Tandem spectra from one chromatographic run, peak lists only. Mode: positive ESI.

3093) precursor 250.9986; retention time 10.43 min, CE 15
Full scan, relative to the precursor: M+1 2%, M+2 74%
mzs = [64.967,92.044,98.978,109.021,114.094,120.082,133.903,137.092,141.065,147.071,149.077,157.093,160.083,161.124,169.973,176.147,181.955,182.894,186.133,193.997,238.079]
intensities = [18,11,100,21,38,44,38,14,19,15,21,12,15,16,21,24,25,15,21,25,31]

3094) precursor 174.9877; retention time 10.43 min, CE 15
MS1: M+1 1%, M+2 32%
mzs = [79.049,83.007,92.899,95.080,107.032,107.066,132.050,137.033,149.017,161.093,164.034]
intensities = [100,23,57,37,46,66,51,41,38,29,35]

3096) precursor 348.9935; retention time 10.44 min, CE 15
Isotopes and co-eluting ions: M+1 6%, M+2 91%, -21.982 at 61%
mzs = [56.936,59.024,87.054,88.055,91.013,115.051,117.085,135.109,143.082,146.030,170.089,171.116,182.070,189.158,190.081,201.044,217.131,237.105,244.152,274.974,305.123,331.227]
intensities = [23,24,37,100,22,29,32,22,97,75,44,71,26,22,28,27,27,24,29,33,30,40]

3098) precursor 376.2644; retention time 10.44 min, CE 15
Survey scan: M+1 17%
mzs = [114.965,118.990,125.041,125.941,163.034,193.886,208.141,209.123,209.134,210.129,218.129,275.175,276.174,291.153,292.202,293.187,295.193,302.184,302.195,303.191,338.882,376.266]
intensities = [7,6,3,8,5,3,4,6,4,6,4,9,3,3,14,7,4,18,6,4,8,100]

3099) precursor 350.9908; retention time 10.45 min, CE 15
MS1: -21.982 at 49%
mzs = [87.056,88.056,91.049,96.992,98.978,115.051,115.084,115.088,116.087,128.067,130.951,179.119,190.153,198.154,209.132,226.003,244.866,272.880,275.071,312.843,329.769,337.063]
intensities = [16,33,19,21,48,30,30,100,36,37,21,25,14,22,22,17,39,34,19,30,21,55]

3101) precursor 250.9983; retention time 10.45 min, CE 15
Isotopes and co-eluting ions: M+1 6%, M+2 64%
mzs = [56.909,80.968,83.079,98.979,119.081,122.099,129.897,133.918,134.060,135.071,148.030,149.903,168.007,168.855,177.067,180.085,185.087,194.951,194.961,206.096,245.809]
intensities = [13,17,15,100,27,22,7,23,12,11,12,20,7,13,8,12,13,7,9,17,8]

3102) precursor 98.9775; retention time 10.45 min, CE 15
mzs = [70.630,98.975]
intensities = [65,100]

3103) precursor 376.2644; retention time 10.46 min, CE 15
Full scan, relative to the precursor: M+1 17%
mzs = [119.081,179.030,209.126,209.143,218.128,228.111,275.172,275.180,276.113,276.178,277.193,292.198,292.204,293.190,294.220,295.195,302.185,302.194,303.194,317.994,358.238,376.263]
intensities = [10,14,13,5,5,6,9,5,5,16,8,6,16,13,5,12,11,7,9,6,4,100]

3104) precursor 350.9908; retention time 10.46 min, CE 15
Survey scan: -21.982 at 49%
mzs = [86.029,87.055,115.084,121.097,139.010,139.016,143.082,146.080,158.885,164.863,173.070,189.121,193.118,199.164,228.124,240.058,256.986,268.059,276.087,293.136,294.147,350.990]
intensities = [21,94,47,44,100,25,25,25,23,31,21,44,41,27,25,62,69,80,27,27,35,43]

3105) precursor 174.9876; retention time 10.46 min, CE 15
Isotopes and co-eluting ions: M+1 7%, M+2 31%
mzs = [91.048,98.979,105.009,109.073,116.050,119.042,123.076,128.056,137.033,137.087,138.033,158.089,163.024]
intensities = [56,38,71,23,23,39,64,89,100,52,50,25,21]

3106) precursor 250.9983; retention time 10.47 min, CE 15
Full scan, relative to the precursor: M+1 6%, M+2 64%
mzs = [94.068,98.977,119.038,135.096,141.061,148.080,177.049,192.976,200.151,220.109]
intensities = [22,100,38,61,31,31,23,49,18,23]

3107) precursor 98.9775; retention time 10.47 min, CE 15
mzs = [51.351]
intensities = [100]

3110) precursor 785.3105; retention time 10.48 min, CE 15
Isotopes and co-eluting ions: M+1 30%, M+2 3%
mzs = [103.963,269.931,388.002,408.013,408.797,408.818,409.920,412.755,568.549,588.112,595.222,618.716,625.405,651.375,661.030,687.669,698.940,700.372,701.524,705.616,748.680,785.307]
intensities = [8,9,7,12,12,15,6,9,7,7,6,7,8,11,9,11,9,10,9,9,6,100]

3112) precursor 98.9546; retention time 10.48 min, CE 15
mzs = [95.409]
intensities = [100]

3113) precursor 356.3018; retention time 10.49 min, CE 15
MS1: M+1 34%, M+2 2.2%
mzs = [83.080,91.048,99.020,101.037,104.019,115.052,121.054,129.066,165.868,192.961,194.193,227.180,236.042,242.106,250.045,254.085,255.174,287.909,315.362,316.105,325.209,339.288]
intensities = [23,39,31,54,95,99,53,29,63,35,34,37,35,53,55,29,23,47,64,39,30,100]

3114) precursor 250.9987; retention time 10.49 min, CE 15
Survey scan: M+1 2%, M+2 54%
mzs = [77.035,79.048,94.058,117.029,122.054,133.870,141.864,150.053,164.170,165.017,165.066,174.130,178.047,190.123,194.960,196.058,197.059,198.109,219.149,224.085,224.092,232.170]
intensities = [38,23,38,21,32,35,44,34,22,16,30,18,46,30,38,21,44,44,31,100,21,33]

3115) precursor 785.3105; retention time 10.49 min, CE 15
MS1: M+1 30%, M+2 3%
mzs = [167.082,401.840,405.300,448.816,470.821,555.043,576.686,582.773,608.042,629.246,649.372,654.076,659.881,672.529,687.637,704.122,713.385,738.049,751.692,768.141,781.845,785.308]
intensities = [3,2,9,7,6,6,2,2,2,2,4,2,2,5,6,4,4,3,2,3,3,100]

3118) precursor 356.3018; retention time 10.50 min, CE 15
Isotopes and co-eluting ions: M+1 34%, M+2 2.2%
mzs = [109.039,111.056,113.037,153.104,158.882,160.005,187.098,213.886,217.854,239.148,245.830,252.968,254.283,262.094,284.016,313.127,315.200,324.976,325.211,339.163,340.162,356.300]
intensities = [84,52,32,68,59,57,44,29,43,44,46,30,62,100,27,32,41,36,38,29,62,52]

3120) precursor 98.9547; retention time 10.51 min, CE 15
mzs = [53.998,59.066,59.939,60.000,61.924,62.995,65.990,66.899,66.967,67.045,77.079,78.935,87.988,90.060,92.951,93.875]
intensities = [32,38,83,33,100,48,59,46,44,59,81,27,30,36,38,36]

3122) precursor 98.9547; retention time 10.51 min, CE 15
mzs = [86.164,90.841,91.860,95.703]
intensities = [100,65,100,65]

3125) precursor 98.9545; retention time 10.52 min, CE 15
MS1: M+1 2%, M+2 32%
mzs = [59.068,59.945,60.971,64.936,65.067,65.960,65.994,69.985,72.032,74.085,74.875,74.926,76.008,80.901,85.005,95.865]
intensities = [34,24,25,16,16,30,28,14,23,33,15,45,68,100,14,42]

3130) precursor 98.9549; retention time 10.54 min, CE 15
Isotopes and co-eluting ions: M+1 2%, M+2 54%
mzs = [50.985,70.062,71.083,72.911,81.104,91.885,95.978]
intensities = [42,86,51,45,36,94,100]

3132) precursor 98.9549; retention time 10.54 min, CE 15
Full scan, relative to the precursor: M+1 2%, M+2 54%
mzs = [54.368,60.762,94.251]
intensities = [100,34,52]

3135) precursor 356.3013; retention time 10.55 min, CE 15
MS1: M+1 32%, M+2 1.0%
mzs = [69.892,101.108,104.071,111.045,113.942,115.052,140.022,147.038,170.106,209.091,213.177,237.071,244.974,285.208,300.335,304.273,305.924,308.212,316.864,331.232,345.723,346.413]
intensities = [61,71,87,52,47,46,100,42,91,37,46,72,48,65,49,56,50,39,41,46,41,75]

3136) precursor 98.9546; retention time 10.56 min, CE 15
mzs = [90.851,91.702]
intensities = [45,100]

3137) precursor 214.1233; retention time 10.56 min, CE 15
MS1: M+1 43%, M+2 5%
mzs = [91.047,95.025,95.067,101.995,101.998,102.996,113.055,128.052,133.923,141.068,144.054,155.062,172.921,174.043,176.055,184.908,199.142,214.121,214.127]
intensities = [29,47,52,96,100,34,39,71,36,79,81,29,32,34,39,55,73,75,87]

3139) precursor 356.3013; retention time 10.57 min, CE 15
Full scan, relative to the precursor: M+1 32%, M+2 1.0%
mzs = [98.040,101.034,103.013,121.877,128.055,138.872,152.061,166.867,169.009,170.887,195.079,197.082,217.159,221.186,235.839,240.025,252.054,255.172,298.840,317.252,338.223]
intensities = [20,61,60,20,25,35,19,26,38,55,54,50,36,36,32,27,90,100,30,51,49]

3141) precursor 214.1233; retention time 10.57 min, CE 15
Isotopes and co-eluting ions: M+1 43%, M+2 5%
mzs = [95.077,96.956,100.068,101.996,111.039,123.087,151.107,155.062,156.084,194.954,202.076,214.121]
intensities = [13,50,30,100,39,10,19,10,25,25,14,27]

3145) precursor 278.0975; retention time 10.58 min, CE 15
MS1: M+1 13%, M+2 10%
mzs = [109.038,113.015,116.894,119.042,123.108,151.073,155.075,171.030,171.088,173.047,181.096,190.925,194.101,198.069,201.041,210.084,215.178,222.846,238.085,258.091,272.198,278.098]
intensities = [11,11,10,8,10,9,11,7,21,12,21,25,13,25,100,14,8,14,27,25,9,25]

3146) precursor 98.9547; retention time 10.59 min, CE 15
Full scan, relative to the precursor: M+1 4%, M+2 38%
mzs = [79.323]
intensities = [100]

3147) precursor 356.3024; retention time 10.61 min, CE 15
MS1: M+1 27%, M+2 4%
mzs = [84.952,87.019,110.052,112.891,136.874,143.003,144.920,152.086,165.018,172.875,199.019,207.036,223.094,255.065,255.169,256.089,256.178,270.280,297.260,315.153,326.210,326.962]
intensities = [33,52,44,38,30,36,26,88,30,28,31,52,72,41,100,45,77,66,86,34,28,78]

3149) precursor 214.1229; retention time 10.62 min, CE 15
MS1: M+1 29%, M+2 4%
mzs = [90.896,91.047,92.896,101.994,105.062,107.952,128.048,128.058,133.923,134.064,153.065,157.082,157.185,168.073,185.123,185.212,200.053,202.096,202.115]
intensities = [38,27,14,55,43,28,84,47,14,18,23,26,14,37,17,18,39,100,28]

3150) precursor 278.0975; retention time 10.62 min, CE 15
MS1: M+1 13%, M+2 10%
mzs = [112.984,114.061,122.034,123.075,128.041,128.055,152.058,156.086,158.060,170.024,170.074,173.048,178.064,183.031,198.072,201.043,202.043,221.135,238.078,239.105,252.054,260.197]
intensities = [16,13,19,16,13,18,13,32,11,8,8,23,9,17,16,100,10,17,11,19,35,11]

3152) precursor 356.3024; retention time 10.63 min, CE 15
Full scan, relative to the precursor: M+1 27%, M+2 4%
mzs = [95.076,101.032,103.032,109.041,131.046,144.077,165.869,194.131,195.113,209.110,217.867,219.923,223.134,230.153,241.144,255.168,256.171,265.187,297.267,317.174,325.218,338.273]
intensities = [29,28,34,34,22,31,21,37,31,34,55,46,21,37,25,42,56,31,74,26,100,32]

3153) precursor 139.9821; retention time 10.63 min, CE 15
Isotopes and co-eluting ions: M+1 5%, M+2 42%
mzs = [100.952]
intensities = [100]

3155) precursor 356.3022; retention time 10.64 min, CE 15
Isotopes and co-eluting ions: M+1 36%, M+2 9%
mzs = [53.923,58.935,63.887,124.013,139.042,157.977,158.993,167.085,192.075,235.140,248.838,251.194,254.089,255.975,278.981,282.039,284.013,299.672,304.055,309.879,324.995,348.951]
intensities = [53,57,64,100,52,63,59,72,76,58,60,66,64,53,55,92,99,62,76,98,56,86]

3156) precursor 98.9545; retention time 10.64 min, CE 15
mzs = [52.167,54.520,71.961,73.618,78.539,81.652]
intensities = [100,84,86,98,39,40]

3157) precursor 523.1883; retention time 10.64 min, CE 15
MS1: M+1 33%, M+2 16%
mzs = [71.079,90.967,141.951,158.967,216.784,232.950,299.058,318.794,322.178,331.112,337.141,354.407,379.183,386.058,388.135,400.133,409.148,441.132,443.182,447.074,453.795,488.202]
intensities = [43,51,100,63,59,37,46,46,95,71,55,43,62,49,38,39,41,86,57,49,42,86]

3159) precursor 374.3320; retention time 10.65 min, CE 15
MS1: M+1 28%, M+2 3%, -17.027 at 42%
mzs = [75.017,115.053,121.008,128.889,133.009,137.002,179.033,181.051,181.100,191.109,195.025,197.041,213.959,219.062,224.014,255.230,256.235,256.243,269.101,292.967,300.854,358.288]
intensities = [6,6,6,5,6,11,6,8,6,13,15,8,16,8,10,100,12,6,6,6,7,8]

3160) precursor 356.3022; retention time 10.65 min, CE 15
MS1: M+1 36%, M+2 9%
mzs = [61.003,99.018,101.035,108.073,115.052,121.877,122.089,137.873,165.873,182.094,197.828,200.936,225.158,228.191,265.189,273.047,297.258,298.264,317.172,323.115,325.212,325.220]
intensities = [28,28,100,18,15,34,40,27,16,23,16,18,31,14,29,14,29,34,16,28,30,25]

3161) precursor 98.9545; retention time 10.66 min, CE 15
mzs = [74.090]
intensities = [100]

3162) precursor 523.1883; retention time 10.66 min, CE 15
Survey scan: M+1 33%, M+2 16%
mzs = [107.079,239.135,270.045,274.115,283.091,286.137,310.869,313.148,325.082,347.771,364.214,365.223,370.245,386.818,395.792,400.785,425.136,437.169,449.677,459.275,460.171,523.189]
intensities = [23,59,25,25,15,15,33,17,28,41,47,35,15,25,19,24,34,55,27,21,45,100]

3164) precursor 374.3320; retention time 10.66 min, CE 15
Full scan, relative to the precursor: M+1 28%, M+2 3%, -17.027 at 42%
mzs = [85.095,115.053,155.990,173.131,178.075,179.025,179.030,191.029,195.025,197.038,197.044,219.061,237.081,239.090,245.150,255.227,255.233,288.063,293.267,295.199,333.211,374.334]
intensities = [14,12,12,20,24,19,24,14,26,11,11,12,14,18,19,58,100,16,19,54,12,20]

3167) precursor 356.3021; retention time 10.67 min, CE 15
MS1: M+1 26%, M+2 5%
mzs = [54.997,87.018,101.033,101.133,104.977,109.041,115.053,125.072,164.872,166.102,208.118,209.812,211.105,217.157,223.140,227.953,234.885,239.050,255.166,299.269,325.211,330.072]
intensities = [43,57,84,100,79,63,93,38,41,40,65,62,37,57,38,49,88,39,67,39,84,66]

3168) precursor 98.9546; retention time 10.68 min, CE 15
mzs = [97.946]
intensities = [100]

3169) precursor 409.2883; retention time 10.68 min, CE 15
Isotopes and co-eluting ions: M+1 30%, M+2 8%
mzs = [124.985,126.963,133.025,135.076,154.971,160.116,163.165,241.038,268.262,268.270,285.717,317.084,324.026,351.301,353.261,366.445,367.209,368.070,369.134,381.190,400.813,409.290]
intensities = [8,5,24,25,7,18,5,5,9,8,5,6,8,8,6,12,12,11,7,8,10,100]

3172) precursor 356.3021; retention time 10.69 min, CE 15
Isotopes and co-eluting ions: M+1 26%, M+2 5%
mzs = [78.979,88.998,97.041,99.018,101.034,103.014,109.041,113.036,115.052,126.978,160.105,168.122,180.864,203.140,243.144,254.158,255.171,270.089,294.054,298.139,311.231,340.258]
intensities = [90,46,100,91,59,35,35,47,65,88,43,38,57,91,60,51,38,79,51,59,51,29]

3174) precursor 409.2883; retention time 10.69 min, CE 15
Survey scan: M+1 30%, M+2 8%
mzs = [141.973,145.975,170.099,204.099,212.996,242.990,247.003,256.176,268.262,270.271,300.199,302.076,317.361,322.121,324.021,325.071,326.238,351.280,353.273,372.037,385.295,409.291]
intensities = [19,12,9,11,9,17,14,14,22,8,9,10,13,22,11,13,13,27,8,21,11,100]

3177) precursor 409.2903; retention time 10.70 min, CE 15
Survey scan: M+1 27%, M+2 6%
mzs = [68.056,102.014,152.808,208.018,221.766,233.808,241.159,248.069,253.169,256.041,268.263,300.236,301.850,308.140,319.343,329.739,333.058,353.872,357.762,373.814,375.259,390.798]
intensities = [61,53,51,55,88,100,47,46,54,49,94,48,46,66,50,66,44,55,72,58,42,48]

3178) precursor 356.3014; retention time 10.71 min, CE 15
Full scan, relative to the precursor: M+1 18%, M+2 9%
mzs = [85.093,90.007,99.018,101.034,113.034,144.038,161.091,164.869,165.870,227.946,253.200,254.866,255.166,276.811,291.951,299.173,308.778,309.209,321.374,325.201,325.220,325.271]
intensities = [38,33,96,54,71,75,78,64,31,58,82,72,75,69,39,92,100,46,62,44,39,60]

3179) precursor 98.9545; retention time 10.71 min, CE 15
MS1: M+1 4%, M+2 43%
mzs = [54.091,94.903]
intensities = [100,89]

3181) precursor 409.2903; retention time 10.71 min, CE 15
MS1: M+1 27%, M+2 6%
mzs = [95.078,148.108,151.065,162.105,164.959,199.038,237.084,265.157,269.262,295.190,303.177,318.320,326.866,345.130,351.277,357.291,372.028,374.129,393.215,394.245,405.492,409.287]
intensities = [35,27,20,29,31,40,20,28,29,23,20,22,29,28,49,29,27,32,23,25,28,100]

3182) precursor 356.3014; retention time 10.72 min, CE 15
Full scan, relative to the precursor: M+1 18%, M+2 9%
mzs = [76.997,77.000,115.049,130.136,139.145,146.054,156.119,195.022,195.957,228.091,240.821,254.876,255.167,269.173,293.185,294.277,297.263,302.251,317.790,325.209,325.217,343.996]
intensities = [56,73,59,75,100,33,38,32,72,28,51,54,28,48,32,38,45,38,58,57,61,28]

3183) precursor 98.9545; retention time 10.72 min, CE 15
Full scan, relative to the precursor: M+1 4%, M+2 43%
mzs = [90.179]
intensities = [100]

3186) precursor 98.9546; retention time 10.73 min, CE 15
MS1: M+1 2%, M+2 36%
mzs = [52.010,57.907,78.992,84.037,84.870,85.928,89.002,92.888,92.941,93.058,93.908]
intensities = [38,44,97,70,89,78,38,100,54,78,43]

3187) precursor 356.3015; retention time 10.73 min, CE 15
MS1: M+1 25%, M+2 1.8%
mzs = [62.983,85.059,113.035,115.050,154.118,209.016,227.142,237.165,243.031,250.139,255.062,274.789,278.077,291.152,296.198,296.258,297.219,298.266,311.208,315.274,316.960,325.220]
intensities = [16,44,32,28,20,20,22,58,43,44,23,16,23,42,17,21,23,17,46,16,47,100]

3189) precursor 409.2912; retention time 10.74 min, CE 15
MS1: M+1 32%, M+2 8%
mzs = [69.064,107.044,108.061,156.974,162.857,176.880,182.102,217.096,235.229,254.038,263.959,268.263,280.869,281.217,284.038,307.218,315.155,333.029,338.669,346.122,381.191,383.713]
intensities = [30,34,39,24,31,26,24,55,36,100,63,45,49,52,46,32,39,59,38,33,32,34]

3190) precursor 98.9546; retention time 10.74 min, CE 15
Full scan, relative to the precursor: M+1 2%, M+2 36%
mzs = [56.860,76.671]
intensities = [36,100]

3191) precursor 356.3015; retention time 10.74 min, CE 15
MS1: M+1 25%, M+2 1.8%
mzs = [62.984,112.058,113.034,115.051,123.114,127.051,129.065,131.049,132.054,132.083,164.872,195.025,223.184,255.166,265.142,273.005,279.248,280.255,313.149,315.984,323.946,342.024]
intensities = [63,61,38,92,49,56,38,90,82,92,46,41,38,84,100,44,59,58,49,43,46,46]

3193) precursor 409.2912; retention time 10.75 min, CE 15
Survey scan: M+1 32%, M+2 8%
mzs = [100.963,114.978,135.074,158.969,179.052,194.101,225.911,251.756,293.039,311.050,346.038,352.759,372.026,391.254,391.827,392.176,395.323,409.290]
intensities = [15,51,100,15,15,36,21,57,24,15,50,38,14,33,73,25,67,75]

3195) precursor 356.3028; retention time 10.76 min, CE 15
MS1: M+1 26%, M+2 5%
mzs = [52.033,52.074,62.919,66.922,84.109,101.035,113.872,139.122,146.089,163.800,175.880,195.027,204.190,214.079,233.247,244.823,265.314,277.080,324.885,330.739,339.167,341.162]
intensities = [54,50,45,74,54,59,46,55,44,48,51,76,46,45,68,69,92,60,100,71,51,53]

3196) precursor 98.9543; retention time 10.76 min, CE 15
mzs = [50.440,66.305,86.452]
intensities = [34,25,100]

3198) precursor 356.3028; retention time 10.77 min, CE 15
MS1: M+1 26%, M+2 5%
mzs = [61.003,76.997,80.078,101.033,113.036,115.053,137.870,142.082,161.112,165.162,172.112,178.102,201.084,210.861,214.982,240.123,256.719,285.043,297.258,311.139,325.211,325.326]
intensities = [35,47,77,58,33,52,31,31,41,55,32,45,36,38,71,100,42,66,57,34,35,55]

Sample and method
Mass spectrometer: Waters SYNAPT G2-S
